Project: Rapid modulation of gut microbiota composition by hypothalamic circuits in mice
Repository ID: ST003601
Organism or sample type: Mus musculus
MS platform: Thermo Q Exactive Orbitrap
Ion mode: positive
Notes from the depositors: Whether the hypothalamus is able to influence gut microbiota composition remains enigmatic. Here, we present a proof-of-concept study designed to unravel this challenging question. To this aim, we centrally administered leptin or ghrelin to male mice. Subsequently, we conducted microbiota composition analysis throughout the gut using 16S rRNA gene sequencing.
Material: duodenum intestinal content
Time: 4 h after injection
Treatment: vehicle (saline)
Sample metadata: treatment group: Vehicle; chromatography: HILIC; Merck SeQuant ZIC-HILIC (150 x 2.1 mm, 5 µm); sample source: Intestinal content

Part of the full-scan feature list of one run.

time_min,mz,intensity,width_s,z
6.81,730.5721,8.8e4,16,-
6.81,83.0463,4.0e4,68,-
6.81,244.1541,3.9e4,26,-
6.86,142.1226,1.7e6,39,-
6.86,772.5841,7.4e5,13,1
6.86,72.0808,2.6e5,26,-
6.86,443.3232,1.7e5,13,-
6.86,84.0443,1.3e5,88,-
6.86,103.0947,1.1e5,124,-
6.86,99.0804,5.1e4,16,-
6.86,87.0552,5.0e4,59,-
6.92,279.1700,1.6e6,13,1
6.92,154.0862,1.3e6,13,1
6.92,462.2668,7.6e5,23,1
6.92,83.0804,4.6e5,23,-
6.92,533.2834,4.1e5,19,-
6.92,533.2918,3.2e5,19,-
6.92,79.0291,3.0e5,23,-
6.92,174.1237,2.8e5,13,-
6.92,388.3052,2.5e5,29,1
6.92,101.0709,1.6e5,97,-
6.92,533.6510,6.9e4,29,-
6.92,244.1289,5.9e4,23,-
6.92,226.6585,5.8e4,23,-
6.92,129.0731,3.8e4,33,-
6.92,103.0695,3.7e4,36,-
6.97,84.0574,1.3e6,88,-
6.97,118.0862,7.5e5,16,-
6.97,455.3222,4.0e5,13,1
6.97,481.2813,3.9e5,16,-
6.97,133.3296,2.0e5,23,-
6.97,516.3387,1.0e5,16,-
6.97,133.5804,5.9e4,16,-
7.03,83.0578,1.3e6,26,-
7.03,60.0447,1.0e6,65,-
7.03,531.3095,6.8e5,10,-
7.03,550.3507,2.2e5,16,-
7.03,83.0547,1.8e5,23,-
7.03,532.9908,8.0e4,19,-
7.08,376.2244,1.1e6,16,1
7.08,203.1390,9.8e5,16,-
7.08,83.0399,4.8e5,29,-
7.08,402.2845,4.3e5,13,-
7.08,85.0841,2.8e5,91,-
7.08,233.1515,2.3e5,19,-
7.08,210.1489,1.6e5,16,-
7.08,154.0611,1.4e5,16,-
7.08,186.1488,1.3e5,16,-
7.08,496.2722,1.3e5,13,-
7.08,206.0845,1.1e5,23,-
7.08,168.1382,9.3e4,16,-
7.08,466.1349,7.3e4,13,-
7.08,132.1383,6.5e4,16,-
7.08,95.0564,5.2e4,36,-
7.08,182.0811,4.1e4,29,-
7.13,344.2064,1.1e6,13,-
7.13,332.2440,7.5e5,16,1
7.13,313.1543,3.9e5,13,-
7.13,158.0964,3.7e5,10,-
7.13,302.1959,3.6e5,13,-
7.13,429.3068,3.1e5,23,1
7.13,70.0652,2.0e5,16,-
7.13,143.1260,1.6e5,39,-
7.13,359.1920,1.3e5,19,-
7.13,165.1022,9.5e4,45,-
7.13,400.2686,5.5e4,16,-
7.13,238.1074,4.5e4,16,-
7.19,230.1385,9.7e5,13,1
7.19,561.2439,9.6e5,13,-
7.19,549.3202,5.8e5,13,1
7.19,83.0808,4.5e5,36,-
7.19,247.1650,4.4e5,13,-
7.19,202.1438,3.3e5,16,-
7.19,785.5809,3.3e5,13,-
7.19,428.2502,2.7e5,13,-
7.19,288.1550,2.5e5,13,-
7.19,156.1383,2.3e5,23,-
7.19,330.2283,2.1e5,19,-
7.19,288.1915,2.0e5,13,-
7.19,173.0921,1.9e5,23,-
7.19,88.1120,1.7e5,58,-
7.19,381.3108,1.6e5,16,-
7.19,499.2506,1.1e5,23,-
7.19,155.0814,8.7e4,42,-
7.19,227.1753,7.9e4,26,-
7.19,199.1804,7.8e4,19,-
7.19,282.2788,7.2e4,58,-
7.19,153.1022,6.9e4,39,-
7.19,176.1134,4.9e4,16,-
7.19,260.1854,4.6e4,23,-
7.19,452.2767,4.4e4,16,-
7.24,220.1079,1.5e6,13,-
7.24,441.3068,1.5e6,19,1
7.24,118.1226,1.3e6,16,1
7.24,116.0706,8.5e5,61,-
7.24,264.1261,6.2e5,13,-
7.24,202.0974,5.4e5,13,-
7.24,270.1332,4.8e5,26,1
7.24,174.1488,4.2e5,16,-
7.24,86.0599,2.6e5,65,-
7.24,170.0811,2.2e5,19,-
7.24,318.2272,2.0e5,13,-
7.24,473.2788,1.7e5,16,-
7.24,61.0286,1.5e5,52,-
7.24,174.1275,1.2e5,61,-
7.24,532.2935,1.2e5,39,-
7.24,206.0481,1.0e5,32,-
7.24,194.0924,1.0e5,16,-
7.24,100.1120,9.5e4,71,-
7.24,135.0916,9.3e4,13,-
7.24,106.0524,9.0e4,26,-
7.24,145.1083,6.7e4,16,-
7.24,177.0869,6.0e4,13,-
7.24,92.0368,4.7e4,127,-
7.24,256.2633,4.5e4,81,-
7.24,184.9855,3.6e4,13,-
7.30,114.0913,1.3e6,13,1
7.30,235.1109,5.9e5,13,-
7.30,836.5428,4.7e5,10,1
7.30,72.0808,4.2e5,26,-
7.30,120.0807,3.9e5,16,-
7.30,540.3753,2.5e5,16,1
7.30,129.0658,2.1e5,117,-
7.30,365.3159,2.0e5,13,-
7.30,99.0916,1.8e5,13,-
7.30,213.1596,1.5e5,13,-
7.30,194.1175,1.3e5,58,-
7.30,400.2186,1.0e5,19,-
7.30,541.2974,8.8e4,13,-
7.30,169.1334,7.6e4,19,-
7.30,89.5066,7.3e4,62,-
7.30,261.1595,6.8e4,16,-
7.30,267.1716,6.4e4,49,-
7.30,224.1279,4.9e4,29,-
7.30,76.0758,4.3e4,32,-
7.35,378.2382,6.1e5,13,-
7.35,83.0803,5.2e5,13,-
7.35,151.0865,4.2e5,13,-
7.35,152.0705,3.8e5,16,-
7.35,812.5435,3.5e5,13,-
7.35,414.2343,2.6e5,13,-
7.35,127.0866,1.4e5,62,-
7.35,83.0683,1.0e5,88,-
7.35,170.0924,7.3e4,32,-
7.35,167.0895,7.2e4,49,-
7.35,290.1594,7.0e4,16,-
7.35,81.0643,5.7e4,81,-
7.40,270.0848,9.5e5,10,-
7.40,112.0505,6.3e5,13,-
7.40,148.0967,2.9e5,32,-
7.40,158.1539,1.3e5,16,-
7.40,136.0756,1.1e5,13,-
7.40,410.2084,1.0e5,16,-
7.40,277.1906,9.4e4,13,-
7.40,83.0717,8.5e4,26,-
7.40,239.1488,6.3e4,32,-
7.46,514.1599,1.6e6,13,-
7.46,86.0963,1.3e6,16,-
7.46,82.0481,8.3e5,58,-
7.46,788.5433,7.4e5,16,1
7.46,130.0499,3.8e5,101,-
7.46,83.0407,3.4e5,10,-
7.46,528.3751,2.6e5,10,-
7.46,124.0757,2.6e5,16,-
7.46,514.3596,2.4e5,23,-
7.46,369.3511,2.1e5,52,1
7.46,144.0655,1.8e5,52,-
7.46,355.2838,1.4e5,32,-
7.46,210.1123,1.3e5,16,-
7.46,96.0443,1.3e5,42,-
7.46,760.5096,9.9e4,13,-
7.46,153.0658,9.6e4,49,-
7.46,461.2776,9.0e4,16,-
7.46,124.1001,8.1e4,68,-
7.46,387.2596,7.8e4,16,-
7.46,181.0970,5.2e4,23,-
7.46,348.3100,4.1e4,19,-
7.51,118.0862,1.5e6,55,-
7.51,222.0971,1.3e6,13,-
7.51,441.3068,1.2e6,13,-
7.51,204.0866,9.7e5,13,-
7.51,162.0582,8.6e5,32,-
7.51,144.0804,6.1e5,16,-
7.51,312.2893,5.9e5,10,-
7.51,475.2911,5.1e5,13,-
7.51,73.0761,4.8e5,16,-
7.51,83.0807,4.5e5,52,-
7.51,218.1037,3.6e5,10,-
7.51,215.1389,3.3e5,20,-
7.51,218.1299,3.3e5,13,-
7.51,60.0810,2.5e5,39,-
7.51,295.2630,2.5e5,13,-
7.51,514.3020,2.4e5,19,-
7.51,115.0502,2.2e5,23,-
7.51,126.0550,1.8e5,65,-
7.51,195.1227,1.8e5,61,-
7.51,85.0281,1.8e5,13,-
7.51,459.2628,1.6e5,13,-
7.51,297.2783,1.5e5,16,-
7.51,62.0369,1.3e5,19,-
